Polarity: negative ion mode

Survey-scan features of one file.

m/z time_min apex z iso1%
104.036 10.43 5.1e4 - -
144.067 10.43 5.1e4 - -
200.025 10.43 4.1e4 - -
423.040 10.45 3.2e5 - -
441.051 10.45 2.4e5 1 17
361.040 10.45 9.5e4 - -
441.070 10.45 3.0e5 - -
405.030 10.45 1.8e5 - -
343.029 10.45 1.4e5 1 18
281.028 10.45 9.6e4 - -
102.028 10.45 7.3e4 - -
637.052 10.45 5.1e4 - -
124.020 10.45 4.1e4 - -
156.067 10.45 3.9e4 - -
112.012 10.48 1.4e5 - -
507.080 10.48 7.2e4 1 26
390.983 10.48 5.8e4 - -
126.020 10.48 5.2e4 - -
299.039 10.48 5.1e4 - -
251.018 10.48 5.0e4 - -
345.045 10.48 3.9e4 - -
208.986 10.50 5.6e4 - -
231.028 10.50 5.1e4 - -
439.035 10.50 4.7e4 - -
175.002 10.50 3.9e4 - -
372.972 10.50 3.8e4 - -
371.048 10.53 7.3e4 - -
455.085 10.53 6.3e4 - -
415.037 10.53 4.0e4 - -
381.006 10.53 4.0e4 - -
619.042 10.53 3.9e4 - -
421.025 10.55 1.3e5 - -
399.043 10.55 6.3e4 1 26
417.053 10.55 5.4e4 - -
127.052 10.56 4.7e4 - -
318.047 10.56 4.0e4 - -
393.038 10.56 3.8e4 - -
443.006 10.60 5.0e4 - -
228.997 10.61 2.0e5 1 4
437.020 10.61 1.1e5 1 9
459.001 10.61 6.6e4 - -
191.090 10.61 5.4e4 - -
140.036 10.61 4.9e4 - -
185.155 10.61 4.4e4 - -
123.057 10.63 5.2e4 - -
201.052 10.63 4.0e4 - -
156.031 10.63 3.9e4 - -
175.018 10.66 4.2e5 - -
380.048 10.66 1.0e5 - -
355.053 10.66 8.2e4 - -
245.030 10.66 5.7e4 - -
866.130 10.66 5.1e4 - -
367.072 10.66 4.5e4 - -
382.551 10.68 4.5e4 - -
243.099 10.68 4.0e4 - -
185.010 10.68 3.9e5 - -
373.040 10.68 2.5e5 - -
358.047 10.68 2.0e5 - -
311.063 10.68 1.8e5 - -
318.053 10.68 1.8e5 - -
88.988 10.68 1.5e5 - -
279.053 10.68 1.3e5 - -
100.986 10.68 9.6e4 - -
265.020 10.68 9.2e4 - -
349.042 10.68 8.1e4 - -
191.029 10.68 7.7e4 - -
178.033 10.68 7.5e4 - -
332.063 10.68 6.8e4 - -
304.068 10.68 5.4e4 - -
141.031 10.68 5.2e4 - -
229.012 10.68 5.0e4 - -
234.992 10.68 5.0e4 - -
349.059 10.68 4.7e4 - -
162.013 10.68 4.1e4 - -
261.110 10.71 2.4e5 - -
239.078 10.71 2.0e5 - -
185.021 10.71 1.6e5 - -
96.978 10.71 1.2e5 - -
189.004 10.71 8.6e4 - -
185.082 10.71 7.8e4 - -
398.059 10.71 7.0e4 1 14
188.020 10.71 6.8e4 - -
179.120 10.71 5.9e4 - -
187.025 10.71 4.9e4 - -
409.100 10.71 4.9e4 - -
362.079 10.71 4.7e4 - -
411.060 10.71 4.4e4 - -
317.016 10.71 4.3e4 - -
116.072 10.71 3.9e4 - -
164.036 10.71 3.8e4 - -
201.038 10.73 2.4e5 - -
363.075 10.73 1.8e5 1 16
175.088 10.73 1.8e5 - -
330.047 10.73 1.1e5 - -
215.033 10.73 1.1e5 - -
179.065 10.73 1.0e5 - -
221.061 10.73 8.9e4 - -
172.958 10.73 7.9e4 - -
235.046 10.73 6.8e4 - -
348.059 10.73 4.8e4 - -
